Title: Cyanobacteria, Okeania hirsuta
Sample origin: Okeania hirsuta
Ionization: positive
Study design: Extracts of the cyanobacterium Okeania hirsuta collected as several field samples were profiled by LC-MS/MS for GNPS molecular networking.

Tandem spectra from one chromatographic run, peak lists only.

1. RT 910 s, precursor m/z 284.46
  84.959=81
  87.943=999
  89.015=25
  101.925=342
  134.101=27
  155.028=77
  160.170=40
  169.213=30
  174.198=134
  175.195=72
  186.114=197
  187.013=58
  198.229=121
  199.218=183
  199.983=162
  202.204=85
  202.884=42
  212.101=105
  213.212=251
  226.065=118
  227.116=358
  228.239=209
  240.294=366
  241.273=461
  242.110=42
  243.235=33
  243.938=29
  254.250=661
  255.229=307
  265.774=104
  267.131=70
  268.150=292
  269.332=366
  275.806=38
  278.811=28

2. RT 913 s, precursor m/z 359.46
  128.991=69
  151.857=180
  169.071=93
  176.182=49
  177.023=67
  185.170=999
  191.207=56
  215.015=19
  219.092=110
  222.849=55
  225.015=28
  238.994=137
  241.126=84
  256.953=56
  260.317=17
  263.218=62
  265.940=68
  282.245=46
  291.097=296
  299.318=330
  300.696=141
  302.737=115
  312.960=81
  316.185=299
  320.763=61
  324.340=45
  330.225=350
  331.351=153
  333.768=35
  335.388=291
  341.309=477
  342.208=260
  343.104=75
  344.078=166
  350.198=278
  356.891=139

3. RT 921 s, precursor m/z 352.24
  111.151=15
  123.157=17
  148.933=19
  150.138=24
  176.210=22
  181.197=17
  182.071=20
  196.041=10
  207.229=36
  224.178=43
  226.076=27
  227.223=21
  229.072=26
  230.129=40
  240.272=25
  245.125=92
  250.909=11
  260.191=35
  260.888=27
  275.974=21
  301.303=35
  306.699=61
  307.677=50
  310.057=36
  314.153=158
  316.220=52
  323.952=82
  324.989=52
  326.743=45
  329.787=49
  334.226=999
  338.277=11
  342.991=160

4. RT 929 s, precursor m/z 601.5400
  198.994=118
  210.977=15
  229.029=110
  241.042=27
  252.940=20
  271.044=720
  272.043=55
  288.959=518
  289.988=46
  301.199=17
  345.076=999
  346.137=93
  363.407=23
  581.000=20
  582.535=13
  583.404=35

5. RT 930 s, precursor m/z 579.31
  230.979=34
  248.833=55
  341.050=366
  353.131=999
  353.754=13
  379.206=11
  388.390=35
  395.334=18
  413.137=15
  425.280=12
  427.375=10
  477.373=12
  491.082=15
  492.085=31
  504.672=23
  510.529=11
  519.293=80
  520.289=24
  532.921=22
  533.630=11
  550.805=17
  551.878=11
  560.551=114
  561.335=933
  562.432=13

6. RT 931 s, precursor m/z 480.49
  149.112=12
  204.055=12
  308.303=13
  334.097=14
  336.169=96
  337.180=19
  338.146=31
  394.174=13
  416.419=71
  417.365=20
  423.921=11
  426.410=56
  427.385=12
  444.390=999
  445.409=287
  448.551=17
  462.277=806
  463.341=168
  464.703=13

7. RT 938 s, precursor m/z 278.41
  89.884=42
  90.907=215
  104.050=282
  160.098=71
  165.985=59
  170.034=26
  177.971=71
  178.850=329
  189.015=104
  211.057=39
  213.801=75
  225.991=59
  236.204=511
  240.209=404
  245.217=293
  245.945=39
  249.190=821
  254.785=999
  260.178=325
  263.257=681

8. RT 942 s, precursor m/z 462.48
  164.124=49
  177.103=39
  208.096=56
  216.886=55
  241.974=60
  258.089=65
  263.751=32
  292.817=71
  295.004=38
  311.772=71
  327.406=34
  329.905=38
  343.424=53
  347.193=141
  348.301=100
  361.091=37
  368.660=49
  388.106=39
  389.000=54
  398.492=101
  402.381=48
  404.203=53
  412.019=51
  418.360=325
  426.210=328
  427.075=123
  427.762=39
  430.338=402
  432.206=67
  433.046=142
  433.782=39
  435.052=66
  436.916=45
  444.371=999
  445.396=327
  453.538=74

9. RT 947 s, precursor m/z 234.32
  130.973=33
  179.069=135
  180.107=22
  190.974=13
  196.193=12
  205.263=106
  206.062=999
  207.088=131
  216.029=140
  217.132=250
  218.154=39
  219.072=44
  232.094=47

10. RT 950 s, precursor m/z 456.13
  136.166=98
  146.014=19
  153.841=73
  164.030=473
  181.968=118
  188.938=39
  200.035=999
  207.204=53
  224.784=21
  231.968=41
  239.009=18
  311.773=15
  314.308=10
  316.049=20
  325.669=18
  352.184=23
  368.326=11
  369.691=16
  378.100=16
  384.121=12
  387.329=41
  396.182=299
  402.379=25
  406.015=24
  420.239=58
  424.104=631
  424.982=12
  432.005=18
  435.350=22
  437.262=33
  438.258=74
  440.513=16
  447.458=12

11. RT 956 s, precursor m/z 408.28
  130.115=17
  130.947=57
  133.070=18
  139.038=18
  147.917=289
  167.075=284
  184.120=105
  185.122=27
  185.996=13
  189.110=57
  200.241=17
  201.926=87
  207.251=13
  211.125=20
  216.166=16
  222.066=21
  224.165=62
  236.256=68
  253.261=15
  257.156=58
  258.237=29
  267.141=18
  270.701=17
  291.310=20
  294.307=17
  295.296=43
  319.231=48
  336.291=220
  337.371=165
  340.133=25
  353.727=148
  354.383=605
  372.361=30
  373.425=13
  390.123=999
  391.036=14

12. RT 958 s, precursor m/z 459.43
  148.052=32
  149.103=73
  164.061=23
  166.117=72
  184.066=73
  185.099=19
  189.106=36
  201.918=24
  207.227=14
  224.262=22
  239.122=15
  247.749=68
  279.073=16
  280.057=16
  311.381=20
  328.273=17
  337.388=18
  354.256=32
  372.313=125
  373.319=18
  390.185=41
  392.332=21
  408.039=355
  408.958=18
  414.781=18
  424.061=36
  425.374=254
  427.428=153
  428.252=96
  439.848=15
  440.750=136
  441.367=684
  442.115=330
  443.430=999
  444.346=31
  450.023=96

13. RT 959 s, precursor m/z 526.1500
  293.356=13
  311.256=11
  385.199=999
  461.146=18
  465.797=15
  466.565=13
  479.210=472
  480.336=635
  481.469=17
  482.179=105
  483.194=29
  494.161=11
  506.922=13
  508.121=65

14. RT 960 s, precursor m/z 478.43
  164.137=38
  214.165=87
  222.270=67
  242.271=155
  260.281=81
  279.282=71
  337.283=459
  363.165=184
  370.332=70
  373.655=50
  379.675=33
  380.359=55
  386.294=52
  392.717=43
  396.252=244
  397.416=49
  406.315=152
  411.171=39
  414.366=843
  415.415=340
  420.016=70
  424.431=155
  432.403=247
  433.311=63
  440.421=37
  442.257=999
  443.283=416
  446.224=126
  448.358=39
  450.368=519
  451.454=122
  458.759=64
  460.250=751
  461.387=120
  463.309=51
  469.938=35

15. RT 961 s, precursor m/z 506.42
  246.226=10
  247.147=33
  264.261=34
  265.221=23
  279.282=11
  282.220=29
  290.249=11
  342.105=17
  349.005=12
  366.195=10
  378.186=999
  379.117=164
  404.256=20
  410.392=62
  411.369=16
  418.219=125
  419.413=34
  428.469=15
  442.224=17
  446.229=186
  447.318=41
  453.901=16
  464.169=46
  465.255=17
  470.323=74
  471.311=25
  474.105=18
  478.337=76
  479.341=24

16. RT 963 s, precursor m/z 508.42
  245.995=12
  246.917=47
  265.111=22
  266.128=29
  282.169=10
  292.148=16
  338.214=13
  351.114=22
  352.219=13
  378.210=47
  379.385=188
  380.195=999
  381.140=159
  382.392=19
  406.006=13
  410.202=67
  411.289=28
  419.351=20
  420.345=100
  421.456=23
  428.423=13
  442.404=16
  448.117=179
  449.122=42
  466.375=44
  470.351=75
  471.420=22
  472.300=10
  479.145=12
  480.327=85
  481.286=19
  490.263=16

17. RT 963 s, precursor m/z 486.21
  147.168=14
  163.901=15
  165.077=14
  183.936=15
  185.085=18
  189.134=25
  202.967=10
  206.832=34
  208.041=11
  224.150=19
  226.107=12
  241.976=15
  243.989=41
  262.265=14
  358.180=18
  370.282=42
  378.236=15
  379.402=34
  380.273=129
  388.306=58
  390.167=33
  397.116=17
  398.217=43
  407.035=18
  408.385=114
  425.505=14
  426.316=41
  430.186=21
  448.169=15
  449.969=45
  467.361=209
  468.158=999
  472.132=12

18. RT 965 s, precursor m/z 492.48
  147.162=37
  164.148=44
  186.873=45
  232.214=90
  236.999=47
  247.104=192
  251.246=87
  263.895=158
  288.962=51
  335.081=100
  342.302=53
  356.981=51
  368.175=119
  380.381=38
  390.414=103
  396.338=387
  397.298=55
  404.402=751
  405.298=69
  413.656=50
  414.310=47
  415.385=37
  424.788=49
  428.318=124
  432.213=999
  432.967=40
  437.773=37
  446.333=255
  450.367=185
  451.375=89
  456.223=536
  457.283=106
  460.357=47
  464.125=499
  465.153=104
  474.225=176

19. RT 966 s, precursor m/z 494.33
  147.106=94
  184.192=258
  219.023=86
  232.214=110
  247.073=299
  248.101=124
  251.223=80
  265.001=127
  266.023=326
  337.067=182
  342.279=119
  392.273=93
  396.226=595
  397.354=392
  405.369=408
  406.353=827
  407.343=200
  414.240=108
  415.278=108
  428.247=145
  430.265=114
  433.307=549
  434.193=999
  435.407=180
  447.248=220
  448.267=219
  451.316=159
  452.344=210
  456.213=441
  457.450=476
  462.236=232
  464.022=109
  465.276=360
  466.350=471
  467.328=125
  476.297=980

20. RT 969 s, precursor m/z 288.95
  87.955=87
  122.047=13
  164.204=40
  177.155=16
  178.108=67
  183.229=39
  191.059=51
  192.007=81
  201.974=89
  203.246=118
  216.176=82
  216.931=92
  219.093=58
  227.190=999
  229.072=205
  230.266=100
  232.214=17
  238.173=15
  239.120=17
  241.055=25
  242.195=83
  243.299=44
  245.115=125
  248.100=50
  258.255=71
  260.233=181
  265.944=17
  274.160=21
  275.344=19
  276.776=244
  285.697=132

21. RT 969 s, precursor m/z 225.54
  66.988=37
  69.103=77
  80.883=142
  82.951=64
  95.024=112
  99.015=26
  109.078=42
  123.098=110
  124.952=110
  126.947=123
  132.830=21
  137.056=124
  140.967=36
  147.098=42
  150.894=146
  152.022=16
  153.072=29
  156.959=186
  165.084=148
  166.046=142
  179.120=80
  182.012=26
  183.148=155
  196.953=139
  207.021=999
  223.021=23

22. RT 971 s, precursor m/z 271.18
  108.993=392
  122.024=138
  134.959=131
  169.064=355
  172.096=145
  173.038=462
  186.181=91
  187.151=46
  199.237=731
  202.161=249
  203.139=350
  206.899=128
  215.147=942
  224.813=239
  226.017=254
  228.804=480
  235.172=154
  242.206=530
  243.306=999
  245.837=177
  247.839=182
  253.198=599
  253.892=773
  259.222=566
  261.743=771
  262.726=169

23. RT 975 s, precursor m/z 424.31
  127.977=49
  132.978=64
  134.095=67
  135.938=79
  136.928=37
  145.960=70
  147.086=195
  149.107=37
  153.943=120
  155.050=254
  161.083=50
  164.032=737
  165.049=81
  172.060=148
  181.911=367
  182.953=541
  189.115=178
  199.938=999
  201.074=413
  207.172=60
  218.011=973
  224.058=201
  234.025=94
  237.773=42
  283.876=48
  287.204=50
  325.297=41
  335.333=45
  340.306=59
  342.163=69
  352.282=165
  353.325=50
  370.286=631
  378.306=685
  388.316=264
  406.073=388

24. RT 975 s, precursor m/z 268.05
  146.080=18
  158.123=54
  172.038=47
  173.087=17
  176.012=19
  185.020=14
  197.022=51
  198.144=30
  210.095=25
  211.073=29
  225.158=38
  230.810=22
  239.147=41
  247.750=80
  254.115=51
  255.245=263
  256.144=999
  259.217=93
  263.852=46
  265.114=42

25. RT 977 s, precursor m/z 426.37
  130.076=50
  136.071=65
  145.890=70
  147.083=143
  155.833=93
  156.859=215
  163.994=762
  164.966=119
  166.055=69
  174.008=180
  181.998=179
  183.039=61
  184.042=162
  185.011=550
  189.224=161
  200.151=64
  201.937=999
  202.900=448
  207.131=61
  218.094=60
  219.187=102
  219.931=869
  224.085=140
  234.186=81
  236.181=88
  287.256=46
  311.329=40
  325.186=38
  342.252=89
  352.397=96
  370.238=326
  372.338=37
  380.184=474
  388.344=130
  390.476=41
  408.216=231

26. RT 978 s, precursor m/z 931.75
  381.405=267
  384.228=166
  457.304=150
  477.901=111
  480.425=237
  490.347=70
  495.819=430
  498.162=51
  509.569=82
  511.306=76
  514.524=132
  622.186=145
  643.149=156
  656.093=242
  659.153=128
  671.162=92
  672.516=395
  678.403=71
  680.272=216
  703.296=405
  711.160=170
  728.052=139
  738.156=146
  764.297=115
  767.444=130
  794.960=333
  806.681=115
  851.069=180
  855.742=62
  881.688=219
  885.074=999
  892.765=339
  894.341=44
  895.477=124
  913.331=550
  914.555=513

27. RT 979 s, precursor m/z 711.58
  424.277=72
  456.091=162
  457.090=24
  475.413=41
  482.812=139
  483.443=999
  484.298=243
  508.078=10
  510.160=229
  511.189=53
  512.214=32

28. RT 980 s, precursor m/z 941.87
  393.181=646
  441.513=287
  474.243=275
  502.352=490
  513.677=245
  520.186=502
  520.968=55
  720.048=394
  781.802=519
  782.438=456
  805.870=510
  867.308=360
  872.639=427
  873.422=261
  874.552=191
  881.443=595
  883.486=185
  894.950=687
  903.453=324
  905.326=237
  906.282=132
  907.111=511
  909.059=999
  913.724=267

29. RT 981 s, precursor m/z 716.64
  424.163=102
  425.180=27
  426.242=19
  456.151=221
  457.155=64
  458.168=71
  472.178=10
  487.326=368
  488.094=999
  488.921=527
  518.073=165
  519.138=60
  520.205=235
  521.152=53
  522.142=27

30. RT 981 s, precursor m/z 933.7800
  351.090=185
  371.161=472
  416.157=251
  429.165=300
  476.282=818
  478.544=461
  479.231=612
  512.207=414
  518.387=266
  567.456=505
  577.306=210
  581.112=232
  596.479=394
  658.363=421
  705.982=999
  728.120=189
  737.406=232
  793.593=389
  796.925=407
  798.068=403
  811.450=859
  812.472=292
  820.257=200
  841.134=374
  850.934=647
  856.480=494
  866.038=348
  867.120=384
  872.363=282
  886.845=346
  887.854=364
  896.352=384
  897.538=934
  898.489=259
  914.115=196
  915.399=773

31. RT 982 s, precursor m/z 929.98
  389.375=144
  454.333=199
  474.239=61
  503.487=148
  509.782=356
  512.359=166
  514.160=471
  572.815=325
  585.615=250
  587.286=126
  590.706=236
  646.773=300
  655.319=74
  657.130=348
  658.384=107
  700.823=83
  724.935=311
  735.899=168
  767.477=117
  789.350=375
  792.880=221
  810.220=999
  833.468=226
  834.936=354
  855.700=82
  873.964=188
  883.081=534
  884.548=116
  887.395=192
  891.686=96
  894.552=388
  897.295=546
  899.350=721
  900.733=561
  911.143=808
  912.193=191

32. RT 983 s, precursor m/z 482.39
  150.952=26
  158.186=22
  166.020=21
  184.039=58
  187.062=49
  197.893=21
  204.937=59
  205.916=46
  206.938=34
  281.240=21
  303.331=32
  365.234=62
  366.165=88
  367.199=207
  368.443=20
  382.117=36
  384.277=21
  396.430=49
  412.396=27
  416.315=999
  417.372=132
  418.367=66
  424.382=47
  426.359=136
  434.339=25
  436.367=300
  444.477=537
  445.296=30
  446.401=28
  450.262=86
  450.889=27
  454.292=229
  455.153=41
  456.479=24
  464.322=270
  465.763=33

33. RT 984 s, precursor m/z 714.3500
  420.365=10
  424.307=73
  425.125=27
  426.254=43
  427.285=18
  456.102=104
  457.218=67
  458.188=106
  459.141=18
  460.157=12
  470.519=12
  474.422=19
  476.164=58
  477.036=43
  477.885=15
  484.940=999
  485.730=760
  486.371=763
  487.306=82
  490.033=15
  494.243=15
  510.212=15
  512.145=89
  513.209=74
  514.228=202
  515.358=35
  516.161=39
  518.198=36

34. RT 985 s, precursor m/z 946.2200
  334.103=178
  394.138=162
  442.393=178
  466.727=101
  467.849=94
  491.338=223
  509.163=266
  648.764=43
  665.297=89
  718.080=907
  731.598=215
  739.409=158
  742.738=162
  825.760=458
  832.455=304
  837.313=301
  856.680=72
  859.372=63
  873.930=86
  878.733=999
  885.617=42
  886.710=154
  894.671=307
  900.260=217
  902.699=265
  905.528=332
  909.622=59
  910.821=69
  927.067=285
  928.571=130

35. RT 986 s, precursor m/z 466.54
  366.341=33
  430.315=999
  431.377=199
  434.385=13
  448.290=115
  449.411=25

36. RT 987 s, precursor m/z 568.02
  184.105=509
  298.835=14
  339.936=10
  499.245=13
  507.408=11
  508.467=70
  509.387=20
  520.463=24
  521.289=315
  522.206=960
  531.726=23
  539.412=12
  544.686=23
  549.766=84
  550.515=999
  551.380=16

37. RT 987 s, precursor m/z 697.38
  441.212=11
  456.044=12
  457.141=11
  468.465=245
  469.297=999
  470.019=516
  475.258=147
  476.214=54
  495.472=10
  650.654=13
  679.173=12

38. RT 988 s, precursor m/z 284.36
  84.978=35
  87.878=999
  89.021=84
  101.988=309
  131.977=15
  144.010=16
  147.101=13
  158.045=29
  160.121=11
  170.973=21
  187.973=23
  199.204=28
  200.258=14
  211.905=28
  212.932=44
  214.108=44
  226.094=20
  227.234=29
  242.026=35
  252.074=13
  254.098=24
  255.089=44
  256.301=69
  266.225=16
  270.138=20
  284.357=167

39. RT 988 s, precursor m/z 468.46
  328.782=15
  368.017=21
  400.342=47
  422.480=16
  426.226=19
  430.387=999
  431.388=245
  432.327=100
  433.372=17
  436.413=32
  440.652=20
  441.489=18
  450.302=108
  451.492=27
  453.192=12
  456.251=26
  457.950=15
  460.382=11

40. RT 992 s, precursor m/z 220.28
  91.891=151
  92.875=10
  114.965=31
  127.966=44
  142.088=303
  142.971=36
  179.076=23
  190.992=19
  193.055=44
  202.126=15
  203.029=180
  204.056=90
  205.073=999
  206.000=135
  217.064=12
  218.062=106
